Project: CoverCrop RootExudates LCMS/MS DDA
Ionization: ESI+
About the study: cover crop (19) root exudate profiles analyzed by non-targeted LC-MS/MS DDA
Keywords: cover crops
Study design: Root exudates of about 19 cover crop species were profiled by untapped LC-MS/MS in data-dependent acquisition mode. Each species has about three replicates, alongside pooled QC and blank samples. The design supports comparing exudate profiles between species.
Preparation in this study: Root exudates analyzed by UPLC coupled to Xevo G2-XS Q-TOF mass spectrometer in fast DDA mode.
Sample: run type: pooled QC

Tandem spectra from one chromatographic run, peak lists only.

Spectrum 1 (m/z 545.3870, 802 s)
m/z, intensity
133.085, 55
151.083, 50
151.101, 47
182.114, 53
267.191, 100
315.022, 47
405.164, 74
423.473, 47
427.815, 47
458.421, 47
500.361, 47
501.292, 47

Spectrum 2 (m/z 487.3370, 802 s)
m/z, intensity
96.088, 12
278.167, 10
357.238, 7
404.977, 9
426.761, 10
459.293, 10
479.232, 7
487.335, 100

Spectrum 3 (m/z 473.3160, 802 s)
m/z, intensity
217.038, 96
280.208, 79
287.238, 83
415.030, 75
455.350, 100

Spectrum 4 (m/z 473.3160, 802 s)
m/z, intensity
194.157, 18
297.184, 13
307.184, 18
308.197, 13
334.063, 21
343.269, 16
391.948, 15
447.263, 18
456.390, 13
473.319, 100

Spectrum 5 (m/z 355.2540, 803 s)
m/z, intensity
95.085, 50
122.072, 92
129.096, 81
141.102, 100
145.028, 58
151.075, 53
162.023, 61
166.062, 67
179.106, 72
194.082, 64
222.118, 78
271.131, 50
273.151, 72
277.107, 53

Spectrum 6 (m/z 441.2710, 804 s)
m/z, intensity
99.085, 60
105.028, 75
280.155, 75
315.317, 100
400.983, 55

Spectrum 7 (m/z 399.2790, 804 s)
m/z, intensity
155.104, 56
161.992, 66
186.954, 54
193.098, 80
217.105, 93
224.044, 54
225.069, 73
300.249, 88
307.118, 95
315.151, 46
324.154, 44
352.907, 46
359.221, 100

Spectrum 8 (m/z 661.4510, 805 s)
m/z, intensity
129.097, 100
461.281, 78
489.354, 96
551.326, 78

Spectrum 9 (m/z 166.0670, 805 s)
m/z, intensity
80.050, 5
83.058, 5
93.056, 8
100.094, 6
107.060, 19
121.080, 11
122.070, 6
124.088, 100
148.083, 6

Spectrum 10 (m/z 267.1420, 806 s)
m/z, intensity
80.972, 4
80.978, 26
85.111, 25
91.059, 5
95.085, 4
98.983, 100
98.990, 66
123.083, 5
149.055, 5
195.113, 5

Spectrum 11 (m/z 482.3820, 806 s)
m/z, intensity
89.063, 7
89.068, 4
133.085, 3
133.092, 12
177.109, 6
239.150, 5
315.164, 4
387.744, 2
441.296, 100
442.292, 7
442.309, 10

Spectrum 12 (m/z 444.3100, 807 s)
m/z, intensity
179.067, 33
215.037, 44
273.801, 100
318.974, 61
324.991, 89
341.020, 69
364.180, 39
396.297, 39
426.392, 37

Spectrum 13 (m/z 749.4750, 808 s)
m/z, intensity
267.236, 10
277.215, 9
312.262, 10
373.312, 8
492.344, 13
546.539, 19
651.466, 9
658.481, 8
668.967, 9
703.451, 8
703.468, 15
704.481, 20
749.466, 100

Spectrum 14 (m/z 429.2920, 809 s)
m/z, intensity
87.048, 81
105.073, 94
109.020, 61
164.080, 56
182.888, 58
207.106, 61
223.186, 67
235.138, 56
271.200, 67
314.175, 100
370.307, 72
388.167, 50
388.197, 56
389.277, 64
391.454, 61

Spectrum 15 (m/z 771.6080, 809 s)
m/z, intensity
167.111, 8
195.005, 5
229.199, 7
293.218, 5
379.253, 5
425.346, 5
475.389, 5
479.375, 5
489.353, 5
491.380, 5
525.463, 5
600.505, 7
615.459, 5
629.542, 6
632.444, 11
753.594, 12
754.617, 5
755.574, 5
771.611, 100

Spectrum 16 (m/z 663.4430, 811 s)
m/z, intensity
106.968, 36
187.157, 59
224.091, 42
320.228, 36
375.115, 47
439.204, 30
526.477, 32
551.315, 57
551.343, 82
605.246, 24
607.391, 100

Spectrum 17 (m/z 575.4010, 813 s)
m/z, intensity
277.212, 31
295.038, 35
337.175, 28
404.342, 42
512.316, 40
529.283, 42
529.331, 100
542.478, 95

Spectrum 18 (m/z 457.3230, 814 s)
m/z, intensity
183.053, 9
209.115, 9
226.212, 11
227.102, 11
304.331, 12
315.154, 10
355.095, 8
402.265, 8
402.999, 17
440.338, 9
457.323, 100

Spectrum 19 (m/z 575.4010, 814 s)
m/z, intensity
95.086, 79
177.132, 83
235.093, 92
250.072, 100
273.110, 83
419.293, 75
505.100, 88
530.305, 79
558.388, 75

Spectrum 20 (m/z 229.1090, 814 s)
m/z, intensity
93.067, 7
105.043, 12
105.070, 8
107.063, 6
122.089, 13
128.071, 10
148.088, 100
172.093, 8
189.122, 8
201.111, 5
225.908, 5

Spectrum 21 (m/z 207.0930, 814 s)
m/z, intensity
83.056, 15
83.063, 30
84.042, 11
95.048, 8
98.968, 5
124.085, 32
124.090, 23
148.089, 100
148.097, 28
149.033, 5
149.085, 5
153.082, 8
165.114, 10
166.120, 5

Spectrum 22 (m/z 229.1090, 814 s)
m/z, intensity
60.046, 11
79.054, 12
93.075, 6
107.067, 6
113.060, 6
127.057, 6
131.061, 11
147.122, 6
148.088, 100
148.112, 6
189.143, 9
211.080, 7
212.113, 6
229.109, 9

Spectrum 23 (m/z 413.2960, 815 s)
m/z, intensity
100.110, 34
116.150, 52
144.990, 38
173.084, 36
225.088, 39
238.989, 34
301.155, 50
301.292, 43
324.336, 66
329.146, 100
362.251, 48
397.276, 46

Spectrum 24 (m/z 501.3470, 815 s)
m/z, intensity
135.080, 11
135.085, 20
157.125, 13
277.169, 15
295.174, 100
358.120, 13
451.437, 14
483.399, 11

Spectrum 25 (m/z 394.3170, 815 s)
m/z, intensity
108.078, 71
111.047, 50
134.104, 53
141.926, 50
151.071, 53
165.954, 68
305.117, 50
322.245, 63
323.253, 100

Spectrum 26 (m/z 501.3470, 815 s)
m/z, intensity
133.088, 15
135.089, 21
165.029, 13
229.157, 14
244.052, 13
259.128, 14
277.159, 30
277.171, 27
277.182, 22
295.175, 100
319.141, 15

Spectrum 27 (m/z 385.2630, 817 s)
m/z, intensity
118.065, 57
153.064, 100
170.102, 43
255.082, 60
273.117, 50
277.151, 64
313.168, 48
353.209, 69
385.260, 86

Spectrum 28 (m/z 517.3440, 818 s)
m/z, intensity
266.949, 9
397.167, 12
403.275, 9
499.360, 15
517.348, 100

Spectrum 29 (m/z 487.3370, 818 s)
m/z, intensity
184.113, 82
221.158, 95
277.169, 91
303.190, 100
402.892, 100
414.773, 91
470.788, 86

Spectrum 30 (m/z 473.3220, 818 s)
m/z, intensity
203.185, 65
259.116, 50
273.106, 48
315.155, 100
360.766, 50
362.199, 52
385.343, 45
428.264, 45
432.335, 45
455.124, 45

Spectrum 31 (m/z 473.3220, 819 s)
m/z, intensity
171.001, 16
284.986, 23
415.304, 17
445.263, 18
473.318, 100

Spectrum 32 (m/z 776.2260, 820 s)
m/z, intensity
149.048, 2
221.088, 3
223.067, 21
267.000, 6
281.052, 53
282.046, 3
282.059, 5
297.079, 13
297.095, 4
298.082, 3
298.093, 2
341.021, 20
355.070, 80
356.073, 8
371.101, 100
372.104, 31
415.038, 4
416.051, 4
429.089, 43
430.092, 18
445.120, 36
446.116, 5
446.133, 3
503.108, 17
504.106, 3

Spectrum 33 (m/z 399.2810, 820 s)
m/z, intensity
80.059, 61
85.064, 67
167.073, 79
189.019, 58
192.101, 67
196.094, 55
223.095, 73
251.115, 55
273.079, 58
312.972, 58
323.060, 94
381.955, 100
382.204, 67

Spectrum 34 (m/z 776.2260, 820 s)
m/z, intensity
149.043, 4
223.060, 5
223.068, 10
281.051, 40
282.045, 5
282.057, 3
297.081, 8
297.095, 5
341.020, 16
342.031, 2
355.069, 62
356.071, 14
371.102, 100
372.102, 21
415.044, 3
429.089, 42
430.090, 12
445.120, 24
446.114, 3
446.137, 4
503.089, 3
503.112, 10
504.110, 4
519.137, 3

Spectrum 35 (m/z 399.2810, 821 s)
m/z, intensity
57.067, 53
133.063, 53
209.075, 59
228.240, 85
231.083, 62
259.135, 71
315.169, 100
341.009, 59
381.307, 56

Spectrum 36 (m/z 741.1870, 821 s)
m/z, intensity
147.066, 8
177.104, 3
207.027, 3
207.042, 3
221.084, 20
221.092, 14
222.090, 4
281.029, 4
281.053, 100
282.040, 8
282.057, 29
283.049, 4
322.090, 4
341.008, 6
341.023, 17
342.019, 5
355.085, 3
369.139, 5
415.049, 8
416.042, 9
417.020, 3
425.333, 3
429.088, 4
429.100, 11
489.068, 5
503.112, 12
714.432, 3
724.666, 3

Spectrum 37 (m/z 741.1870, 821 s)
m/z, intensity
147.069, 13
147.076, 13
195.145, 4
207.026, 4
221.080, 10
221.095, 4
223.064, 4
254.148, 4
265.026, 4
281.052, 100
282.055, 3
283.057, 4
332.194, 4
341.014, 37
342.014, 4
415.038, 22
416.025, 5
416.045, 3
429.081, 21
430.084, 8
503.095, 6
503.113, 4
503.141, 7
504.120, 3
505.104, 3
532.341, 3
544.301, 4
723.392, 5

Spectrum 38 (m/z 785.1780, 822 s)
m/z, intensity
306.214, 2
435.074, 2
453.262, 3
608.776, 2
757.426, 2
776.509, 2
785.188, 100

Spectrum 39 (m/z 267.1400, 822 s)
m/z, intensity
80.976, 4
98.982, 100
98.989, 89
109.100, 5
143.091, 5
155.085, 5
161.087, 6
197.122, 7
223.980, 11

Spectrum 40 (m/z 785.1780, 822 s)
m/z, intensity
227.162, 3
369.377, 11
516.414, 3
607.311, 3
653.866, 3
663.420, 3
768.030, 3
785.189, 100

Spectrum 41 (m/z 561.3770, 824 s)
m/z, intensity
85.105, 100
123.076, 40
125.093, 43
133.085, 45
240.278, 55
250.154, 43
285.242, 64
439.807, 43
522.207, 45

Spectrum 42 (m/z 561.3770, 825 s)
m/z, intensity
105.073, 59
306.186, 56
348.280, 53
428.395, 76
491.233, 100
492.201, 76
544.446, 53

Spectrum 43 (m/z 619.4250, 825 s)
m/z, intensity
177.156, 81
239.156, 84
264.078, 56
277.185, 66
312.874, 81
578.945, 100

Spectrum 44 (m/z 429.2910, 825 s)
m/z, intensity
102.055, 68
133.090, 100
191.083, 68

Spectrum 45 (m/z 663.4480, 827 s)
m/z, intensity
227.146, 35
235.248, 32
405.213, 26
492.318, 26
495.271, 27
496.282, 39
500.253, 22
520.782, 38
551.312, 28
551.327, 23
607.401, 100
608.390, 77
647.130, 55

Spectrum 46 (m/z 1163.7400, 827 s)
m/z, intensity
593.400, 95
779.647, 95
867.696, 100
1158.822, 95

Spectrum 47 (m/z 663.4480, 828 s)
m/z, intensity
210.076, 13
260.180, 26
373.363, 71
440.206, 13
494.425, 15
495.272, 19
551.328, 43
551.350, 21
607.398, 100
608.393, 12
609.399, 13
610.113, 13
617.304, 13
618.375, 21
623.042, 13

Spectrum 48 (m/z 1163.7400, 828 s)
m/z, intensity
205.160, 88
217.122, 96
397.194, 83
563.522, 96
829.610, 75
831.580, 83
851.687, 83
1034.056, 83
1041.922, 96
1073.732, 100

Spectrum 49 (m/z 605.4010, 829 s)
m/z, intensity
123.048, 100
349.249, 58
417.102, 71
588.432, 61

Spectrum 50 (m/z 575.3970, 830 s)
m/z, intensity
133.096, 100
195.126, 29
309.169, 27
323.148, 49
431.426, 34
535.336, 27
564.678, 30

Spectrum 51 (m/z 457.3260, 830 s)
m/z, intensity
165.037, 59
181.124, 79
213.098, 53
275.081, 53
277.156, 59
305.176, 53
305.236, 100
331.199, 59
414.232, 79
425.039, 71
448.773, 65
